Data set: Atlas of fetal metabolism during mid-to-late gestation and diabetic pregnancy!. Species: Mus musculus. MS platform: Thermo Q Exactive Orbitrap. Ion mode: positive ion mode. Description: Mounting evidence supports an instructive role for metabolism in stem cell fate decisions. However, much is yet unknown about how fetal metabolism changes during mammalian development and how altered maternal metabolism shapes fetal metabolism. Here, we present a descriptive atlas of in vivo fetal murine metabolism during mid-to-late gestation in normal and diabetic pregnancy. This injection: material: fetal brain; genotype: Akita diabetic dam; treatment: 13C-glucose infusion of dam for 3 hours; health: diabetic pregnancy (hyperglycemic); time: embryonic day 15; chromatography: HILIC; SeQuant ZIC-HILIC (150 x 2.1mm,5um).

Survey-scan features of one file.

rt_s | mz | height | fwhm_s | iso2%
1197 | 328.8642 | 1.2e4 | 24 | -
1197 | 235.9560 | 1.1e4 | 38 | -
1197 | 196.8776 | 9.1e3 | 28 | -
1197 | 372.8620 | 8.5e3 | 17 | -
1197 | 328.8729 | 8.5e3 | 24 | -
1197 | 244.8825 | 8.3e3 | 28 | -
1197 | 244.9243 | 7.1e3 | 21 | -
1197 | 266.9060 | 5.5e3 | 21 | -
1197 | 406.7998 | 5.4e3 | 14 | -
1197 | 135.0801 | 4.5e3 | 24 | -
1201 | 144.9270 | 2.2e5 | 35 | -
1201 | 209.0681 | 9.0e4 | 73 | 7
1201 | 142.0260 | 3.9e4 | 45 | -
1201 | 178.9024 | 2.6e4 | 38 | -
1201 | 272.0318 | 2.0e4 | 31 | -
1201 | 146.9251 | 1.7e4 | 38 | -
1201 | 211.9565 | 1.4e4 | 35 | -
1201 | 300.8401 | 1.3e4 | 24 | -
1201 | 212.0493 | 1.3e4 | 42 | -
1201 | 234.9218 | 1.0e4 | 35 | -
1201 | 228.0059 | 7.8e3 | 38 | -
1201 | 454.8108 | 7.3e3 | 21 | -
1201 | 212.9402 | 7.2e3 | 28 | -
1201 | 200.9347 | 6.7e3 | 28 | -
1201 | 278.9110 | 6.4e3 | 24 | -
1201 | 406.8496 | 5.4e3 | 17 | -
1201 | 350.8462 | 5.4e3 | 17 | -
1201 | 228.9092 | 4.8e3 | 17 | -
1201 | 313.9324 | 4.5e3 | 17 | -
1201 | 112.0757 | 4.4e3 | 38 | -
1204 | 184.9194 | 5.2e4 | 35 | -
1204 | 202.9172 | 3.2e4 | 31 | -
1204 | 136.9458 | 2.1e4 | 35 | -
1204 | 212.1363 | 2.0e4 | 31 | -
1204 | 289.9327 | 2.0e4 | 35 | -
1204 | 219.9287 | 1.5e4 | 35 | -
1204 | 312.8986 | 1.2e4 | 38 | -
1204 | 222.9164 | 1.2e4 | 35 | -
1204 | 356.8882 | 1.2e4 | 42 | -
1204 | 158.9214 | 1.1e4 | 31 | -
1204 | 438.8371 | 1.0e4 | 91 | -
1204 | 290.9168 | 9.6e3 | 31 | -
1204 | 434.8661 | 9.2e3 | 49 | -
1204 | 312.8904 | 7.9e3 | 28 | -
1204 | 218.0415 | 6.9e3 | 38 | -
1204 | 152.9232 | 5.9e3 | 21 | -
1204 | 322.9015 | 5.7e3 | 42 | -
1204 | 182.9484 | 4.9e3 | 21 | -
1204 | 138.0545 | 4.3e3 | 70 | -
1204 | 412.8460 | 3.9e3 | 17 | -
1204 | 187.1323 | 3.7e3 | 63 | -
1204 | 206.1382 | 3.5e3 | 32 | -
1207 | 218.8949 | 2.9e4 | 53 | -
1207 | 242.9093 | 1.5e4 | 38 | -
1207 | 250.8905 | 1.4e4 | 28 | -
1207 | 367.9097 | 1.1e4 | 28 | -
1207 | 390.8756 | 1.1e4 | 42 | -
1207 | 180.9035 | 9.6e3 | 31 | -
1207 | 204.9149 | 7.3e3 | 38 | -
1207 | 308.8810 | 6.6e3 | 38 | -
1207 | 141.1017 | 4.7e3 | 73 | -
1207 | 177.0853 | 4.0e3 | 39 | -
1207 | 394.8729 | 3.8e3 | 21 | -
1211 | 212.0703 | 1.5e4 | 35 | -
1211 | 284.8661 | 1.1e4 | 35 | -
1211 | 175.1072 | 4.0e3 | 32 | -
1214 | 378.8721 | 1.0e4 | 140 | -
1214 | 175.1184 | 6.4e3 | 198 | -
1218 | 212.1790 | 2.6e4 | 52 | -
1218 | 102.0130 | 7.8e3 | 205 | -
1218 | 400.8797 | 6.0e3 | 122 | -
1218 | 292.9068 | 5.8e3 | 150 | -
1218 | 274.9350 | 4.4e3 | 25 | -
1225 | 212.1108 | 1.2e4 | 87 | -
1225 | 172.1690 | 4.8e3 | 49 | -
1229 | 212.0733 | 1.8e4 | 32 | -
1229 | 171.1371 | 9.9e3 | 63 | -
1229 | 161.9982 | 4.1e3 | 32 | -
1229 | 159.1011 | 4.1e3 | 45 | -
1232 | 212.1302 | 5.0e4 | 38 | -
1232 | 212.1735 | 3.6e4 | 35 | -
1232 | 142.9476 | 1.8e4 | 176 | -
1232 | 164.9294 | 1.1e4 | 163 | -
1232 | 234.9169 | 8.7e3 | 126 | -
1232 | 258.9276 | 4.6e3 | 143 | -
1235 | 212.0616 | 5.9e4 | 21 | -
1235 | 168.9455 | 4.0e4 | 173 | -
1235 | 206.9430 | 8.5e3 | 160 | -
1235 | 171.0876 | 5.1e3 | 46 | -
1235 | 216.1588 | 4.7e3 | 56 | -
1235 | 232.1172 | 4.5e3 | 42 | -
1235 | 111.0804 | 4.2e3 | 35 | -
1235 | 199.0136 | 3.7e3 | 18 | -
1239 | 257.1516 | 2.0e4 | 119 | -
1239 | 262.9371 | 7.6e3 | 153 | -
1239 | 384.9036 | 7.5e3 | 153 | -
1239 | 306.9271 | 5.8e3 | 146 | -
1242 | 180.0438 | 3.5e4 | 194 | -
1242 | 219.9820 | 3.4e4 | 163 | -
1242 | 296.9247 | 2.5e4 | 160 | -
1242 | 140.9710 | 2.4e4 | 163 | -
1242 | 218.9477 | 2.0e4 | 160 | -
1242 | 120.0234 | 1.6e4 | 212 | -
1242 | 178.9680 | 1.5e4 | 153 | -
1242 | 228.9499 | 1.0e4 | 157 | -
1242 | 422.8621 | 9.8e3 | 167 | -
1242 | 406.8857 | 9.5e3 | 139 | -
1242 | 223.0496 | 8.5e3 | 188 | -
1242 | 337.9390 | 7.8e3 | 147 | -
1242 | 180.9635 | 7.3e3 | 129 | -
1242 | 144.0425 | 7.2e3 | 188 | -
1242 | 240.0471 | 7.1e3 | 160 | -
1242 | 458.8835 | 5.9e3 | 126 | -
1242 | 121.9728 | 5.8e3 | 60 | -
1242 | 106.9716 | 5.7e3 | 157 | -
1242 | 423.1809 | 5.6e3 | 143 | -
1242 | 280.9825 | 5.4e3 | 150 | -
1242 | 151.0861 | 5.2e3 | 84 | -
1242 | 184.1327 | 5.2e3 | 125 | -
1242 | 253.1463 | 5.0e3 | 77 | -
1242 | 135.0800 | 4.1e3 | 42 | -
1242 | 150.0261 | 4.1e3 | 28 | -
1242 | 189.1225 | 4.0e3 | 35 | -
1246 | 184.9607 | 8.0e3 | 153 | -
1246 | 384.2187 | 4.2e3 | 18 | -
1249 | 162.0700 | 1.3e4 | 209 | -
1249 | 294.0240 | 7.9e3 | 150 | -
1249 | 340.0396 | 5.8e3 | 105 | -
1253 | 275.9769 | 5.2e3 | 46 | -
1253 | 316.9897 | 4.5e3 | 49 | -
1257 | 250.9322 | 4.9e3 | 143 | -
1257 | 101.0598 | 3.5e3 | 28 | -
1260 | 212.1792 | 2.2e4 | 21 | -
1260 | 200.1638 | 3.9e3 | 35 | -
1260 | 214.9383 | 3.8e3 | 45 | -
1264 | 212.0637 | 4.1e4 | 28 | -
1264 | 278.9268 | 5.2e3 | 140 | -
1264 | 129.0907 | 4.4e3 | 31 | -
1264 | 263.9596 | 4.4e3 | 98 | -
1264 | 205.1176 | 4.2e3 | 21 | -
1264 | 217.0812 | 4.0e3 | 17 | -
1267 | 281.9693 | 5.4e3 | 118 | -
1267 | 259.9618 | 5.3e3 | 136 | -
1267 | 335.9054 | 4.9e3 | 132 | -
1267 | 186.0448 | 4.3e3 | 70 | -
1267 | 220.9243 | 4.3e3 | 45 | -
1267 | 117.0909 | 4.3e3 | 38 | -
1270 | 212.1757 | 6.2e4 | 160 | -
1270 | 179.0099 | 4.4e3 | 63 | -
1270 | 288.1945 | 3.6e3 | 31 | -
1274 | 362.8962 | 9.9e3 | 153 | -
1277 | 217.9490 | 7.0e3 | 153 | -
1277 | 171.1199 | 4.6e3 | 94 | -
1277 | 199.0136 | 4.0e3 | 63 | -
1281 | 212.0593 | 6.4e4 | 70 | -
1281 | 199.9953 | 1.9e4 | 160 | -
1281 | 159.1010 | 5.3e3 | 97 | -
1281 | 296.9166 | 5.0e3 | 109 | -
1281 | 161.0496 | 4.7e3 | 171 | -
1285 | 212.0148 | 3.8e4 | 14 | -
1285 | 538.8370 | 6.3e3 | 136 | -
1285 | 198.0160 | 4.5e3 | 66 | -
1285 | 111.0804 | 3.9e3 | 24 | -
1288 | 82.0141 | 5.6e3 | 167 | -
1288 | 224.0748 | 5.0e3 | 24 | -
1288 | 299.9549 | 4.5e3 | 129 | -
1291 | 216.0472 | 1.2e4 | 163 | -
1291 | 445.0535 | 4.1e3 | 73 | -
1295 | 124.0409 | 1.1e4 | 184 | -
1295 | 274.9582 | 8.1e3 | 156 | -
1295 | 174.1483 | 4.5e3 | 97 | -
1298 | 173.0163 | 2.8e4 | 167 | -
1298 | 223.9791 | 4.4e3 | 94 | -
1298 | 541.0409 | 3.7e3 | 17 | -
1302 | 212.0120 | 4.7e4 | 66 | -
1302 | 225.1221 | 5.6e3 | 174 | -
1302 | 220.9244 | 5.0e3 | 38 | -
1302 | 251.9924 | 4.5e3 | 63 | -
1302 | 298.9204 | 4.4e3 | 45 | -
1305 | 212.1299 | 5.1e4 | 18 | -
1305 | 195.9822 | 3.5e4 | 160 | -
1305 | 162.0448 | 1.7e4 | 202 | -
1305 | 212.0515 | 1.6e4 | 38 | -
1305 | 300.9218 | 1.3e4 | 163 | -
1305 | 196.9662 | 1.2e4 | 160 | -
1305 | 277.9562 | 1.1e4 | 166 | -
1305 | 325.9591 | 7.3e3 | 153 | -
1305 | 164.0911 | 7.0e3 | 212 | -
1305 | 187.1071 | 4.9e3 | 164 | -
1309 | 297.9588 | 3.0e4 | 180 | -
1309 | 403.9360 | 9.8e3 | 146 | -
1309 | 222.9455 | 8.0e3 | 157 | -
1309 | 180.0022 | 7.9e3 | 153 | -
1309 | 282.9239 | 6.8e3 | 136 | -
1309 | 118.1201 | 5.5e3 | 94 | -
1309 | 217.0060 | 5.4e3 | 139 | -
1309 | 384.2196 | 4.7e3 | 35 | -
1309 | 104.0590 | 4.3e3 | 62 | -
1309 | 421.3197 | 3.8e3 | 62 | -
1309 | 194.0976 | 3.8e3 | 32 | -
